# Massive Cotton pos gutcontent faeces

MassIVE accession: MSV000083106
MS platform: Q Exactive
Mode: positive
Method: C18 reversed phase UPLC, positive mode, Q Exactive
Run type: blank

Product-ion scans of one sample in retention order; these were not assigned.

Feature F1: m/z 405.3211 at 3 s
m/z|intensité
135.0292|4.6
151.0242|44.8
153.0037|1.7
153.0401|2.3
167.0554|1.3
169.0347|100.0
171.0141|3.2
171.0316|1.5
387.3094|4.0
405.3213|32.8

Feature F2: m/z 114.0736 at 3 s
m/z|intensité
69.0706|3.1
72.9377|23.4
73.0474|81.3
74.8945|2.7
79.0548|3.9
91.0579|100.0
105.0435|2.5

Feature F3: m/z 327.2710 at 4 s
m/z|intensité
77.0060|49.9
81.0704|3.4
95.0164|87.5
97.1015|3.4
117.0369|8.8
131.0523|4.3
131.9234|2.8
225.0428|3.7
309.2597|7.4
327.2711|100.0

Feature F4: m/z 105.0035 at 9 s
m/z|intensité
68.9828|66.4
86.9932|100.0
95.0497|7.8
99.1029|4.6
105.0037|97.8

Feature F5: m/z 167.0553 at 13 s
m/z|intensité
84.9603|100.0
102.9705|9.7
105.0039|2.4
125.9864|2.7
143.9967|1.9
148.9760|5.2
149.0448|22.8
149.1326|2.7
151.0243|5.5
167.0554|52.3

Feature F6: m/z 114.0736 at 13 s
m/z|intensité
61.0111|1.5
72.9378|100.0
73.0475|58.7
90.9482|29.4
91.0579|79.3
96.0813|1.4
108.9589|2.3
108.9636|1.0

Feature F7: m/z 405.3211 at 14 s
m/z|intensité
135.0296|5.7
151.0242|47.0
169.0347|100.0
171.0137|2.4
216.7879|1.5
216.8038|2.5
298.0752|1.4
361.0480|1.6
387.3115|4.0
405.3217|31.5

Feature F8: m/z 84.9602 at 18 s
m/z|intensité
56.9655|59.6
67.0549|7.0
71.9525|20.4
74.9553|4.4
84.9603|100.0

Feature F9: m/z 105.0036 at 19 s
m/z|intensité
58.0863|1.9
68.9828|41.8
71.0771|2.1
86.9933|78.3
105.0037|100.0

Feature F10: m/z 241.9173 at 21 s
m/z|intensité
55.9350|12.3
165.9016|6.6
169.9328|40.4
183.9122|100.0
201.9228|42.7
208.8839|8.5
219.9330|13.9
223.9080|25.3
229.9182|10.7
241.9176|72.1

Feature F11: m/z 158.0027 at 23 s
m/z|intensité
70.9424|14.4
78.9978|8.2
88.9529|7.7
95.9740|15.1
97.0079|14.4
106.9924|60.2
111.9687|100.0
125.0027|73.5
129.9790|23.9
139.9634|15.2

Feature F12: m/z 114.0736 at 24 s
m/z|intensité
69.0704|1.7
72.9378|100.0
73.0474|59.6
90.9482|32.7
91.0579|81.5
98.9286|1.4
108.9588|2.8

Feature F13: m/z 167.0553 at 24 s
m/z|intensité
84.9603|100.0
91.9408|1.5
102.9707|13.7
107.0860|1.6
120.9810|2.1
130.9651|3.1
148.9760|8.5
149.0449|8.5
151.0243|2.5
167.0554|20.3

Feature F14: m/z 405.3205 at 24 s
m/z|intensité
62.9406|1.8
105.0653|1.8
135.0295|6.4
143.0948|1.8
151.0242|46.0
169.0347|100.0
171.0140|3.4
216.8037|2.0
387.3106|4.0
405.3217|40.8

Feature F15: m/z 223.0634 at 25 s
m/z|intensité
83.9333|7.0
149.0235|23.6
155.0802|7.0
165.8083|7.3
186.9181|15.3
193.9171|7.6
204.9284|100.0
207.0324|20.2
209.0119|7.9
223.0638|58.3

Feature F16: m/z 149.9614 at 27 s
m/z|intensité
80.9932|7.3
90.9037|15.4
99.0037|28.7
104.0091|16.5
113.9408|9.3
122.0195|100.0
131.9300|16.9
131.9511|16.7
132.0038|54.3
149.9616|13.0

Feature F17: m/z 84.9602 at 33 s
m/z|intensité
56.9655|48.0
64.9564|4.0
71.9526|11.7
84.9603|100.0

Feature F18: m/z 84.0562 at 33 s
m/z|intensité
56.0501|12.3
56.9927|5.1
84.0562|100.0

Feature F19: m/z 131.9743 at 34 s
m/z|intensité
80.9932|12.8
90.9038|11.4
94.0993|5.4
99.0038|37.3
104.0094|6.6
122.0196|100.0

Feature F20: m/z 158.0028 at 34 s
m/z|intensité
70.9425|13.0
78.9976|10.6
88.9528|7.2
95.9740|19.7
97.0080|12.9
106.9924|61.5
111.9687|100.0
125.0027|86.5
129.9791|23.3
139.9634|6.2

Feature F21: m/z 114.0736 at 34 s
m/z|intensité
69.0704|2.5
72.9378|71.2
73.0475|68.2
79.0547|3.0
82.0488|1.9
90.9483|19.8
91.0579|100.0
96.0813|5.0
108.9585|2.1
109.0009|2.0

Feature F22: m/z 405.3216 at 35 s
m/z|intensité
79.8913|2.0
135.0298|5.7
151.0243|43.9
153.0400|2.7
156.1913|2.0
169.0347|100.0
171.0137|3.0
220.1819|2.5
359.3353|2.1
405.3215|37.3

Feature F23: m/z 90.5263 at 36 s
m/z|intensité
52.0570|2.7
56.9655|30.9
59.9594|3.1
61.0111|5.8
61.0774|2.8
72.9378|50.9
73.0474|100.0
79.0185|3.3
88.0800|3.2

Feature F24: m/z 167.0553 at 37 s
m/z|intensité
84.9603|100.0
102.9707|11.4
107.0860|1.6
120.9809|1.9
125.9864|1.4
130.9653|3.6
148.9757|7.4
149.0449|9.1
151.0241|2.8
167.0555|21.5

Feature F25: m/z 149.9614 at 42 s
m/z|intensité
80.9933|5.6
90.9037|13.4
99.0037|24.7
104.0090|13.6
113.9407|6.2
122.0195|100.0
131.9300|15.2
131.9510|12.9
132.0037|55.2
149.9616|15.2

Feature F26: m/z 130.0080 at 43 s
m/z|intensité
57.0705|4.9
78.9976|38.2
84.0118|5.7
88.9531|12.0
97.0081|100.0
102.0136|8.4
102.0223|6.7
120.0240|30.9
130.0083|6.4

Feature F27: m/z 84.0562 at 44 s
m/z|intensité
56.0502|11.2
71.8837|4.0
76.0331|3.2
84.0562|100.0

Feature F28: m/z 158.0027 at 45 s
m/z|intensité
70.9425|15.5
78.9976|8.7
88.9528|7.0
95.9739|18.7
97.0082|21.1
106.9924|70.1
111.9687|89.8
125.0027|100.0
129.9790|25.5
139.9630|17.6

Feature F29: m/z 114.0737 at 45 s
m/z|intensité
72.9378|74.1
73.0474|67.7
75.0267|2.0
90.9483|24.7
91.0579|100.0
95.0434|2.3
108.9586|2.8
110.9970|2.1

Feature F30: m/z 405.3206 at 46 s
m/z|intensité
135.0293|3.7
151.0242|48.8
153.0397|3.5
169.0346|100.0
171.0144|3.0
301.0738|2.8
323.0046|2.8
352.6505|2.8
387.3106|3.1
405.3215|33.8

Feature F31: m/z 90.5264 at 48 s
m/z|intensité
56.9655|23.7
58.0658|3.2
61.0111|4.0
70.0133|5.8
72.0814|3.8
72.9378|57.3
73.0474|100.0
79.0184|4.7
87.0449|2.8

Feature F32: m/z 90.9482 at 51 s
m/z|intensité
56.9655|9.6
61.0112|2.7
62.9903|1.9
72.9378|37.8
73.0475|100.0
75.0267|1.5
79.0217|2.7
81.0009|1.7
83.0834|1.3
90.9483|13.9

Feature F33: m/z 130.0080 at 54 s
m/z|intensité
60.9871|5.7
71.9323|5.9
78.9976|32.6
88.9532|10.2
97.0080|100.0
102.0135|5.8
102.0224|5.5
120.0240|32.5
123.0964|4.9
130.0085|6.5

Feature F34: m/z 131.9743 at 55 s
m/z|intensité
61.9574|5.8
80.9932|6.6
90.9036|18.8
97.0083|6.2
99.0038|36.9
104.0091|11.5
113.9641|5.2
122.0196|100.0

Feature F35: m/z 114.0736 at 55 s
m/z|intensité
69.0705|2.3
72.9378|83.3
73.0474|76.1
75.0266|3.0
79.0550|2.8
90.9483|21.8
91.0579|100.0
106.0609|2.2

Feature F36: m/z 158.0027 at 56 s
m/z|intensité
70.9425|12.7
78.9976|11.6
88.9528|7.0
95.9741|13.1
97.0081|13.9
106.9923|73.0
111.9687|95.6
125.0027|100.0
129.9791|24.4
139.9634|11.6

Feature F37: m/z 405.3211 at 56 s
m/z|intensité
135.0294|5.2
151.0243|43.5
153.0036|2.5
169.0347|100.0
171.0135|3.2
171.0314|2.7
199.2103|2.5
324.6656|2.3
387.3132|2.8
405.3215|34.3

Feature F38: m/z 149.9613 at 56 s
m/z|intensité
80.9932|7.6
90.9037|13.9
99.0037|24.2
104.0091|16.8
113.9639|5.9
122.0195|100.0
131.9300|14.5
131.9512|14.1
132.0038|52.0
149.9618|15.5

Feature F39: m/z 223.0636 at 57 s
m/z|intensité
57.0704|13.2
135.1164|15.4
148.1052|12.8
149.0232|27.2
186.9176|20.7
193.1204|13.9
204.9284|100.0
207.0320|16.0
209.0106|16.1
223.0639|93.4

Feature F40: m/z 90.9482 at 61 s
m/z|intensité
56.9656|9.4
61.0111|7.3
62.9904|2.2
72.9377|44.4
73.0475|100.0
75.0268|2.1
79.0187|2.4
79.0214|2.1
90.9482|12.0

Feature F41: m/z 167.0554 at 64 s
m/z|intensité
84.9603|100.0
102.9706|11.8
107.0859|1.2
120.9811|2.2
121.1015|1.1
130.9651|3.9
148.9756|8.5
149.0450|8.6
151.0244|1.6
167.0554|18.1

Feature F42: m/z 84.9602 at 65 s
m/z|intensité
56.9655|61.1
67.0547|7.2
71.9524|16.0
84.9603|100.0

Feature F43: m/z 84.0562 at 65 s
m/z|intensité
56.0501|9.7
57.0403|3.3
84.0562|100.0

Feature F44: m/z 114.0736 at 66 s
m/z|intensité
57.9248|1.6
72.9378|77.3
73.0475|79.9
78.0263|2.0
79.0550|3.2
90.9482|25.3
91.0579|100.0
96.0813|2.5
108.9587|2.2
111.0227|1.7

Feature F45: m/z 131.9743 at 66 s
m/z|intensité
70.0093|6.2
80.9933|7.9
81.0471|5.7
90.9037|14.5
99.0037|44.4
104.0092|8.0
122.0194|100.0

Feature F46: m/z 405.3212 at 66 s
m/z|intensité
63.0627|2.0
135.0295|3.1
151.0241|42.5
169.0346|100.0
171.0143|1.9
171.0311|2.1
220.0207|4.3
346.0591|2.0
387.3096|4.4
405.3212|29.5

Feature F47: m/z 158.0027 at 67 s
m/z|intensité
70.9424|11.9
78.9975|10.6
88.9528|7.9
95.9739|15.8
97.0081|15.3
106.9923|60.6
111.9686|100.0
125.0027|82.0
129.9792|25.2
139.9632|14.7

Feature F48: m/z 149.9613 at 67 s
m/z|intensité
80.9932|8.5
90.9038|14.5
99.0037|27.9
104.0091|13.1
113.9405|6.1
122.0195|100.0
131.9300|17.3
131.9511|13.3
132.0037|57.9
149.9616|14.6

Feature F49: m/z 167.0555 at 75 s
m/z|intensité
84.9603|100.0
102.9706|11.3
105.0038|1.3
120.9810|1.7
130.9652|3.9
148.9759|8.3
149.0449|9.7
149.0964|1.0
151.0243|2.0
167.0554|18.1

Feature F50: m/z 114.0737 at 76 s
m/z|intensité
57.9568|2.0
62.8907|2.0
69.0705|3.5
72.9378|81.0
73.0475|73.8
79.0215|2.3
79.0547|3.5
90.9482|29.2
91.0579|100.0
91.9698|1.9

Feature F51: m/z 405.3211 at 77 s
m/z|intensité
135.0295|3.7
151.0243|48.7
165.9722|2.1
169.0347|100.0
171.0144|2.3
206.0182|2.3
254.2039|2.3
307.2106|2.3
387.3114|4.0
405.3212|35.7

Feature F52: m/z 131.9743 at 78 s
m/z|intensité
64.9049|5.0
80.9934|5.3
90.9038|22.1
99.0038|40.8
104.0090|12.5
122.0195|100.0

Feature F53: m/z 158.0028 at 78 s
m/z|intensité
70.9424|13.0
78.9976|11.8
88.9528|5.7
95.9738|17.1
97.0080|13.9
106.9924|72.8
111.9687|100.0
125.0028|95.5
129.9793|18.6
139.9631|16.0

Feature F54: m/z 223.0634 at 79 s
m/z|intensité
84.9603|16.0
95.8872|15.2
129.8244|16.7
149.0233|29.3
159.0630|14.0
177.0541|19.0
186.9183|23.1
204.9283|100.0
207.0323|37.1
223.0635|93.8

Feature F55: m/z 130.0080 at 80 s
m/z|intensité
78.9976|30.4
79.0141|5.9
85.0290|7.4
88.9530|9.5
97.0081|100.0
110.0080|5.2
118.0462|5.9
120.0239|35.4
126.8598|5.1
130.0081|6.8

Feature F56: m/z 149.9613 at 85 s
m/z|intensité
80.9934|8.0
90.9038|13.0
99.0037|26.3
104.0091|14.5
113.9641|5.3
122.0195|100.0
131.9300|13.2
131.9511|17.3
132.0037|55.5
149.9616|17.3

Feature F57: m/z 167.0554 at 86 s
m/z|intensité
84.9603|100.0
86.9931|1.3
102.9706|11.7
120.9810|1.7
130.9654|2.9
148.9759|9.2
149.0450|7.7
149.0962|1.2
151.0246|1.9
167.0554|16.7

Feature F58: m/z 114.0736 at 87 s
m/z|intensité
69.0704|2.3
72.9377|84.5
73.0474|73.1
79.0548|2.1
90.9482|23.7
91.0579|100.0
108.9586|3.1
110.9511|1.7

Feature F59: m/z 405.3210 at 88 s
m/z|intensité
67.0227|1.8
135.0296|4.6
151.0242|36.6
165.8403|1.9
169.0347|100.0
170.8808|2.1
171.0141|4.8
220.0186|2.7
387.3114|4.3
405.3214|37.5

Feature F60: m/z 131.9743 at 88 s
m/z|intensité
90.9036|24.2
99.0038|31.6
104.0090|9.9
122.0195|100.0

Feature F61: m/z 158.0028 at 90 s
m/z|intensité
70.9424|15.0
78.9977|5.6
88.9530|8.5
95.9738|15.7
97.0082|10.3
106.9923|42.8
111.9687|100.0
125.0027|57.0
129.9791|21.9
139.9634|11.5

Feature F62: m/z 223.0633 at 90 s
m/z|intensité
149.0233|28.8
163.1112|10.2
165.1169|10.0
204.9284|100.0
223.0637|77.1

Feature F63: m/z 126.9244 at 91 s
m/z|intensité
67.9356|4.5
78.9976|4.2
80.9934|15.6
81.0705|4.2
84.9604|3.8
90.9038|12.6
97.0079|12.5
99.0037|100.0
108.9142|6.9
109.0289|3.3

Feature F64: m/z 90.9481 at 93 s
m/z|intensité
56.9587|1.7
56.9655|10.8
60.0763|1.9
61.0111|2.3
62.9905|2.3
72.9377|48.2
73.0474|100.0
79.0183|1.7
79.0215|2.8
90.9482|15.4

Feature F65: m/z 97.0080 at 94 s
m/z|intensité
60.9871|14.3
69.0452|4.4
78.9976|38.3
97.0080|100.0

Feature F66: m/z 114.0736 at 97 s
m/z|intensité
66.9815|1.8
69.0704|2.4
72.9378|81.2
73.0474|69.4
90.9482|28.7
91.0579|100.0
108.9587|2.6

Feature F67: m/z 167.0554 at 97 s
m/z|intensité
84.9603|100.0
102.9707|11.6
105.0037|1.3
107.0859|1.5
120.9812|2.1
130.9653|3.3
148.9759|8.7
149.0448|7.8
151.0243|1.9
167.0554|14.0

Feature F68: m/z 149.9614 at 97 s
m/z|intensité
80.9933|8.3
90.9037|14.7
99.0037|26.8
104.0090|12.3
113.9409|8.7
122.0195|100.0
131.9298|17.4
131.9510|21.4
132.0037|59.4
149.9614|21.3

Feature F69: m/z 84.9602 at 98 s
m/z|intensité
56.9655|51.7
59.9840|5.0
71.9525|12.7
84.9602|100.0

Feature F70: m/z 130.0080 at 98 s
m/z|intensité
57.9473|5.0
78.9977|36.8
88.9530|8.4
91.9977|5.1
97.0081|100.0
116.8781|5.0
120.0240|32.6
130.0083|7.4

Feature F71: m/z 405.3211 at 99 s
m/z|intensité
98.0898|2.5
135.0296|3.9
151.0242|45.2
169.0347|100.0
171.0140|3.4
216.8004|3.9
216.8137|2.7
329.9068|2.6
387.3107|4.8
405.3215|36.8

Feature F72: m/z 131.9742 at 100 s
m/z|intensité
59.0436|4.9
62.9589|4.7
80.9933|11.7
90.9038|23.5
99.0037|37.9
104.0092|14.0
122.0195|100.0

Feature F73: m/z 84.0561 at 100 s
m/z|intensité
56.0502|7.8
65.0148|3.3
84.0562|100.0

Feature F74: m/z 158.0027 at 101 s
m/z|intensité
54.9476|8.0
70.9424|12.6
78.9976|10.6
95.9739|18.7
97.0081|20.0
106.9924|62.8
111.9687|100.0
125.0027|95.2
129.9790|27.9
139.9631|15.0

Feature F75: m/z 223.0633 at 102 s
m/z|intensité
111.0809|14.5
149.0233|23.7
183.9906|13.4
204.9281|100.0
207.0326|26.1
223.0639|95.6

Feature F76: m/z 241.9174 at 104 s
m/z|intensité
55.9350|20.9
169.9329|50.9
183.9122|100.0
196.9189|8.3
201.9227|50.1
208.8833|8.4
219.9331|9.4
223.9072|12.2
231.8991|15.5
241.9175|73.4

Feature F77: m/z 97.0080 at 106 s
m/z|intensité
60.9872|13.3
69.0453|2.3
78.9976|36.2
88.0855|2.2
97.0081|100.0

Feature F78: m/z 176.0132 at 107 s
m/z|intensité
78.9977|9.6
97.0081|12.3
106.9924|88.8
111.9689|5.5
125.0027|100.0
130.0169|8.5
148.0194|6.5
157.9738|6.0
158.0029|62.7
176.0131|23.9

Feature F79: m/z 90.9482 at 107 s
m/z|intensité
56.9655|8.5
61.0111|4.2
62.9903|1.7
70.0131|1.6
72.9378|44.2
73.0475|100.0
79.0186|1.8
79.0216|3.2
90.9482|13.9

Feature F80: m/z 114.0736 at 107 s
m/z|intensité
69.0706|2.6
72.9378|99.6
73.0475|71.5
79.0549|4.7
90.9482|30.7
91.0108|2.6
91.0579|100.0
93.0376|2.3
96.0816|2.8
108.9587|3.7

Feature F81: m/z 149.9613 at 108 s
m/z|intensité
80.9932|8.1
90.9037|17.2
99.0036|28.6
104.0090|12.2
113.9406|7.1
122.0195|100.0
131.9299|20.2
131.9510|16.9
132.0037|52.6
149.9616|14.0

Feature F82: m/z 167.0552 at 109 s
m/z|intensité
84.9603|100.0
102.9706|11.5
103.9561|1.7
120.9808|1.7
121.9664|13.3
130.9654|3.5
148.9757|9.1
149.0449|8.4
151.0243|2.1
167.0553|15.0

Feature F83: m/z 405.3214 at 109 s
m/z|intensité
72.9542|1.9
135.0292|6.3
151.0242|46.9
153.0404|2.2
169.0346|100.0
216.8024|3.1
341.8201|2.3
387.3112|4.5
396.2132|2.0
405.3212|38.1

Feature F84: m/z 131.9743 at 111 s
m/z|intensité
80.9935|5.5
84.8956|4.9
90.9037|15.9
99.0038|32.8
104.0091|12.2
122.0195|100.0

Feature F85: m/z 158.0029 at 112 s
m/z|intensité
54.9476|6.3
70.9423|14.3
88.9529|8.3
95.9738|13.9
97.0082|17.2
106.9923|68.0
111.9687|89.8
125.0027|100.0
129.9793|20.2
139.9634|9.5

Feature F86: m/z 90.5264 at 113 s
m/z|intensité
56.9655|26.1
61.0111|3.6
62.9905|3.1
72.9377|63.1
73.0474|100.0
75.0266|4.7
79.0185|7.3

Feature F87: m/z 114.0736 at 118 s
m/z|intensité
65.0271|1.9
72.9377|88.5
73.0474|69.4
79.0547|3.1
90.9482|27.5
91.0579|100.0
93.0370|2.6

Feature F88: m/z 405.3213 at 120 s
m/z|intensité
95.8630|2.8
120.0100|2.8
135.0291|10.5
151.0243|54.2
153.0029|5.4
169.0347|100.0
171.0137|3.9
306.0748|2.7
387.3110|3.8
405.3213|42.6

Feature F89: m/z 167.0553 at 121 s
m/z|intensité
84.9603|100.0
102.9706|12.2
105.0035|2.0
120.9811|2.0
121.9665|2.0
130.9655|3.3
148.9758|8.5
149.0449|8.9
151.0245|2.7
167.0554|20.7

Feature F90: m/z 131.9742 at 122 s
m/z|intensité
53.9278|4.8
64.0062|4.5
78.0659|6.0
80.9934|6.6
90.9038|21.5
99.0038|54.8
104.0091|11.6
116.9162|4.9
122.0195|100.0

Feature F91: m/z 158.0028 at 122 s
m/z|intensité
70.9425|12.8
78.9976|9.8
88.9528|6.3
95.9739|12.8
97.0080|15.8
106.9923|66.3
111.9687|100.0
125.0027|97.3
129.9789|22.7
139.9633|12.8

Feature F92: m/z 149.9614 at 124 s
m/z|intensité
80.9933|7.8
90.9037|14.4
99.0037|30.5
104.0091|13.1
113.9407|6.7
122.0195|100.0
131.9300|18.5
131.9510|18.8
132.0037|62.4
149.9615|18.3

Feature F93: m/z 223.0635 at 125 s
m/z|intensité
58.9295|9.1
149.0236|23.3
204.9281|100.0
207.0328|20.0
223.0638|78.6

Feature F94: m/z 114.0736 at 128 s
m/z|intensité
50.9444|2.3
69.0706|2.8
72.9378|86.7
73.0475|73.6
75.0266|3.8
79.0549|2.5
90.9483|30.7
91.0579|100.0
96.0811|4.0
108.9585|4.0

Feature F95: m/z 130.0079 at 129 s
m/z|intensité
62.9461|6.8
78.9976|44.3
88.9531|14.6
97.0080|100.0
102.0223|7.9
120.0238|32.6
130.0082|9.3

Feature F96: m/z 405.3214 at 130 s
m/z|intensité
135.0290|4.0
151.0242|42.2
161.8353|2.3
162.0014|2.3
169.0347|100.0
387.3105|2.5
390.6629|2.4
405.3217|38.7

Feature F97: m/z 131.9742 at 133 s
m/z|intensité
61.9568|4.8
67.9353|5.6
80.9932|11.9
90.9038|23.4
99.0037|36.4
104.0090|10.5
122.0194|100.0

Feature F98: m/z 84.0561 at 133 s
m/z|intensité
56.0502|10.6
84.0562|100.0

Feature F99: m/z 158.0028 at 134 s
m/z|intensité
70.9424|14.1
78.9976|8.0
95.9740|17.9
97.0081|12.9
106.9923|68.2
111.9687|100.0
125.0028|86.6
129.9792|20.0
139.9633|10.7
158.0027|5.2

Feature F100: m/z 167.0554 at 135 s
m/z|intensité
84.9603|100.0
86.9932|1.7
102.9706|11.8
120.9812|1.5
121.9665|1.8
130.9652|3.8
148.9758|9.5
149.0450|8.2
151.0245|2.2
167.0554|17.9
